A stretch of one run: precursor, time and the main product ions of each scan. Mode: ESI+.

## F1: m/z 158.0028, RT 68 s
125.003|1000
106.992|456
97.008|458
78.997|76

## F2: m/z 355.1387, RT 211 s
338.123|489
337.135|1000
319.120|691
291.124|652
291.087|455
273.113|718
231.102|515
203.107|585
189.091|469
173.096|478

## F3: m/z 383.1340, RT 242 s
383.129|1000
365.121|986
347.110|740
337.129|640
319.118|985
301.107|789
291.124|572
273.112|763
245.117|548
231.102|584

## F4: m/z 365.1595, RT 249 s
347.155|1000
347.115|941
329.140|666
319.119|760
301.145|853
301.108|772
283.133|496
273.113|469
227.107|498
213.091|507

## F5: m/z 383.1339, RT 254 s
365.121|884
347.150|649
347.113|737
337.128|596
319.118|1000
301.144|585
301.107|675
273.113|666
245.117|477
231.102|493

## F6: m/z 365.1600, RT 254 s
347.154|1000
347.115|979
329.140|594
329.103|554
319.119|756
301.144|990
301.108|949
283.133|556
273.113|624
227.107|587

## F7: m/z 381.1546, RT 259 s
381.157|1000
363.147|851
363.107|482
345.135|739
335.151|424
317.139|722
299.128|665
271.133|529
257.117|409
229.122|409

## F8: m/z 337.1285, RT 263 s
319.158|756
319.120|1000
301.144|580
301.108|582
291.127|935
273.149|553
273.113|956
245.126|709
227.107|731
203.107|497

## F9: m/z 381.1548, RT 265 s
381.157|1000
363.146|753
345.135|586
335.151|362
317.139|677
317.103|349
299.128|581
271.133|495
257.118|370
229.123|424

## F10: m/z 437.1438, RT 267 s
437.139|1000
419.176|160
419.127|339
401.168|182
391.136|159
373.125|255
355.157|209
355.116|176
327.121|170
313.142|157

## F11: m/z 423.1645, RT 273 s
423.168|1000
405.161|693
405.117|394
387.147|401
377.165|287
359.150|580
341.139|555
313.144|391
299.129|305
239.107|298

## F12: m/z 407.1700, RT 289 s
407.173|1000
389.163|436
389.123|321
371.150|382
361.167|227
343.155|361
343.118|253
325.144|264
297.149|233
283.134|232

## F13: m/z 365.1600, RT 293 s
365.162|1000
348.182|464
347.151|765
347.112|464
329.139|590
319.155|462
304.191|408
301.144|747
283.133|492
255.138|437

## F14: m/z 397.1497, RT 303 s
397.147|909
379.136|875
361.166|555
361.128|706
333.134|1000
315.160|846
315.123|883
287.128|589
273.113|579
245.118|566

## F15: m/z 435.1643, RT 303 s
435.170|1000
417.154|230
399.141|150
389.162|130
371.150|206
353.138|137
343.158|88
325.144|107
283.134|87
279.138|106

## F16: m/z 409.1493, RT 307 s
409.147|1000
391.185|216
391.133|338
373.170|236
373.123|255
363.143|243
345.133|367
327.159|248
327.122|201
299.127|247

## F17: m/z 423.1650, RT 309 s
423.170|1000
405.154|422
387.141|362
377.162|224
359.150|369
345.134|215
341.139|325
313.144|305
299.128|251
267.138|211

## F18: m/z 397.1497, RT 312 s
397.146|954
379.184|634
379.133|888
361.166|689
361.128|792
351.145|655
333.134|1000
315.160|834
315.123|946
287.128|734

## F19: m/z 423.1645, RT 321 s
423.169|1000
405.150|380
387.140|226
377.161|211
359.150|385
341.139|303
313.144|293
299.128|223
267.138|179
119.086|178

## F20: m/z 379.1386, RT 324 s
379.136|1000
361.166|397
361.128|369
343.154|312
333.170|235
333.133|193
315.159|390
315.123|240
297.149|261
287.128|242

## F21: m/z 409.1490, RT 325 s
409.145|1000
391.182|361
391.129|341
373.168|260
363.141|227
345.168|225
345.131|327
327.157|323
327.121|226
299.126|295

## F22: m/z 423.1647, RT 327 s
423.169|1000
405.152|375
387.141|305
377.161|224
359.149|428
341.176|240
341.139|360
313.144|308
299.128|296
253.123|202

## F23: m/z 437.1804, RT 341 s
419.172|1000
401.157|711
373.166|658
355.155|613
341.139|506
327.160|413
313.144|471
295.133|419
281.154|447
267.138|567

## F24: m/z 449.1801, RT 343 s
431.169|1000
413.155|527
385.162|930
367.154|635
339.159|443
325.144|476
157.101|516
119.086|457
109.065|550
107.086|467

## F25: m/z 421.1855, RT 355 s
421.189|1000
403.179|373
403.137|215
385.164|358
375.184|256
357.170|410
339.159|296
311.164|256
297.149|213
269.153|221

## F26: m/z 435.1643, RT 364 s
435.161|1000
417.202|117
417.145|166
399.185|133
389.155|111
371.188|126
353.175|114
325.179|104
133.086|97
89.060|159

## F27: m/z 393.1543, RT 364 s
393.152|1000
375.181|221
375.143|305
357.170|195
347.149|175
329.175|233
329.138|223
311.164|157
283.133|134
255.138|134

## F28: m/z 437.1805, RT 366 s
437.186|1000
419.166|250
401.155|248
373.164|341
355.192|186
327.160|173
313.144|187
271.133|172
157.101|176
107.086|171

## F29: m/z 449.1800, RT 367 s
449.185|1000
431.165|175
413.198|110
413.159|126
403.176|126
385.204|102
385.164|145
325.143|113
157.101|102
89.060|117

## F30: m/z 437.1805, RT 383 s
437.183|1000
419.163|447
401.205|247
373.162|329
355.187|230
355.154|278
313.145|222
161.096|219
121.101|219
119.086|232

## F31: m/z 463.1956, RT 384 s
445.185|1000
427.169|774
399.177|762
381.170|562
353.176|517
177.091|514
157.101|522
147.080|633
145.101|561
107.086|584

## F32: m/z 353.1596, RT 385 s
353.163|594
335.149|1000
317.139|612
307.153|800
289.144|792
271.133|624
247.133|531
243.138|644
229.123|725
187.112|580

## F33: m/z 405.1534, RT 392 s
405.152|1000
387.182|207
387.136|118
369.169|139
359.186|101
341.175|191
323.164|128
313.180|131
295.169|103
157.102|102

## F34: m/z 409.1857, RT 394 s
391.176|1000
373.163|656
363.182|486
345.170|975
331.154|532
327.159|624
299.164|625
285.148|483
243.138|588
173.097|485

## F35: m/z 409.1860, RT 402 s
391.176|942
373.162|656
345.170|1000
331.155|445
327.159|705
313.144|495
299.165|477
285.148|534
171.117|439
121.101|444

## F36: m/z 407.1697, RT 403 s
407.168|1000
389.203|216
389.154|260
371.190|161
371.146|170
361.166|175
343.191|152
343.153|198
325.180|158
297.149|154

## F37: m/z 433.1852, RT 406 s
433.188|1000
415.225|87
415.171|148
397.163|66
387.179|84
369.207|68
369.167|84
281.154|65
133.101|72
109.065|65

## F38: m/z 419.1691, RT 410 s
419.166|1000
401.203|111
401.151|149
383.188|89
373.161|82
355.188|102
355.157|107
337.179|81
327.157|68
107.085|70

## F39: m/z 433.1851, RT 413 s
433.189|1000
415.215|89
415.169|146
397.204|68
397.163|80
387.181|104
369.207|71
369.168|124
355.153|76
119.086|99

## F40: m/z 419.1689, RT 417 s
419.165|1000
401.202|115
401.151|124
383.186|102
355.189|113
341.173|75
337.178|80
313.178|69
281.152|73
159.116|71

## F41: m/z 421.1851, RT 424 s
421.189|1000
403.172|304
385.161|164
375.180|130
357.169|241
343.154|128
311.165|135
211.112|128
171.117|130
107.086|129

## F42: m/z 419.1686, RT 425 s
419.164|1000
401.201|157
401.149|118
383.187|124
355.191|112
355.151|91
341.136|86
337.177|75
187.111|76
133.100|78

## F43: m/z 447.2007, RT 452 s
447.207|1000
429.231|171
429.189|199
401.194|108
383.222|128
209.133|107
145.102|122
133.101|108
119.085|143
107.086|159

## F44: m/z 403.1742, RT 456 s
403.173|1000
385.209|116
385.156|134
367.189|67
359.183|73
343.153|69
341.173|65
339.195|93
119.085|73
107.085|68

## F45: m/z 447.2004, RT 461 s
447.206|1000
429.233|110
429.188|168
411.218|149
383.184|115
133.101|125
119.086|109
107.086|145
95.086|109
81.070|122

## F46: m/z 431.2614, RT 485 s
431.261|1000
413.194|37
389.256|16
371.239|36
367.189|21
325.179|15
155.085|18
141.070|21
119.086|17
107.085|22

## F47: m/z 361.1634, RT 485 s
361.162|1000
343.194|190
343.153|131
325.180|91
315.159|118
297.185|126
269.154|104
159.117|103
157.101|88
95.086|88

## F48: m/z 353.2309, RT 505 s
353.230|1000
335.221|80
307.227|214
289.216|428
271.206|181
243.211|409
203.180|107
187.148|85
145.101|95
109.101|85

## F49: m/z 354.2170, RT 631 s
354.217|262
318.240|1000
192.099|118
178.120|82

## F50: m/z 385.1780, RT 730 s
385.178|1000
324.326|746
181.084|36
148.112|36
123.042|83

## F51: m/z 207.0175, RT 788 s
184.002|151
165.991|76
156.991|113
133.975|436
116.972|79
115.964|1000

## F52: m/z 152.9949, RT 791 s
135.970|189
129.979|353
117.959|305
112.018|471
111.968|762
100.014|348
98.007|534
89.002|1000
88.952|192
88.004|164

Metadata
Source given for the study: environmental samples
Acquired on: Q Exactive
Run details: extract: solid phase extraction (PPL), methanol; material: dissolved organic matter from seawater (PPL extract); method: C18 reverse phase, Q Exactive, positive ESI
Data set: Lab ETNP 2017 and 2018
